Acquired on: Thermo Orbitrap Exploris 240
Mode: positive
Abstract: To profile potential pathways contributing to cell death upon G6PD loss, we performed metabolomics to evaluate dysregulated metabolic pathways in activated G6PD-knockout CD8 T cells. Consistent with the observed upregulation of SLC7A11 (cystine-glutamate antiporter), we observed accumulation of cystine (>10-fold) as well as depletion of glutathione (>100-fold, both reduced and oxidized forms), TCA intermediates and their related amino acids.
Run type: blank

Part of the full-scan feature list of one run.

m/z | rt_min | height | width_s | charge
564.243 | 2.75 | 5.7e5 | 7 | 1
486.285 | 2.75 | 4.3e5 | 6 | 1
192.102 | 2.75 | 4.2e5 | 7 | -
441.208 | 2.75 | 3.8e5 | 7 | 1
457.239 | 2.75 | 3.6e5 | 7 | -
577.239 | 2.75 | 3.4e5 | 10 | 1
146.980 | 2.75 | 2.6e5 | 8 | -
440.359 | 2.75 | 2.2e5 | 7 | 1
618.290 | 2.75 | 2.1e5 | 9 | -
219.138 | 2.75 | 2.0e5 | 10 | -
233.915 | 2.75 | 1.7e5 | 4 | -
293.196 | 2.75 | 1.6e5 | 5 | -
510.216 | 2.75 | 1.5e5 | 6 | -
123.080 | 2.75 | 1.4e5 | 21 | -
563.247 | 2.75 | 1.3e5 | 6 | -
207.159 | 2.75 | 1.2e5 | 15 | -
246.170 | 2.75 | 1.2e5 | 10 | -
316.212 | 2.77 | 6.8e6 | 6 | 1
512.416 | 2.77 | 1.3e6 | 7 | 1
570.458 | 2.77 | 1.1e6 | 8 | 1
228.196 | 2.77 | 8.9e5 | 7 | 1
186.149 | 2.77 | 3.9e5 | 14 | -
396.916 | 2.77 | 1.4e5 | 13 | -
172.133 | 2.79 | 2.5e6 | 6 | 1
300.181 | 2.79 | 2.2e5 | 7 | -
399.358 | 2.79 | 2.1e5 | 6 | -
391.961 | 2.79 | 1.9e5 | 13 | -
219.187 | 2.81 | 2.7e6 | 6 | 1
576.411 | 2.81 | 9.8e5 | 7 | 1
556.442 | 2.81 | 9.7e5 | 7 | 1
614.484 | 2.81 | 7.2e5 | 6 | 1
431.207 | 2.81 | 4.1e5 | 8 | -
588.316 | 2.81 | 3.8e5 | 6 | 1
628.500 | 2.81 | 3.7e5 | 7 | 1
297.133 | 2.81 | 2.6e5 | 7 | -
453.188 | 2.81 | 2.5e5 | 8 | 1
330.191 | 2.81 | 2.3e5 | 7 | -
484.385 | 2.81 | 1.8e5 | 7 | 1
214.180 | 2.81 | 1.8e5 | 9 | -
277.240 | 2.81 | 1.4e5 | 5 | -
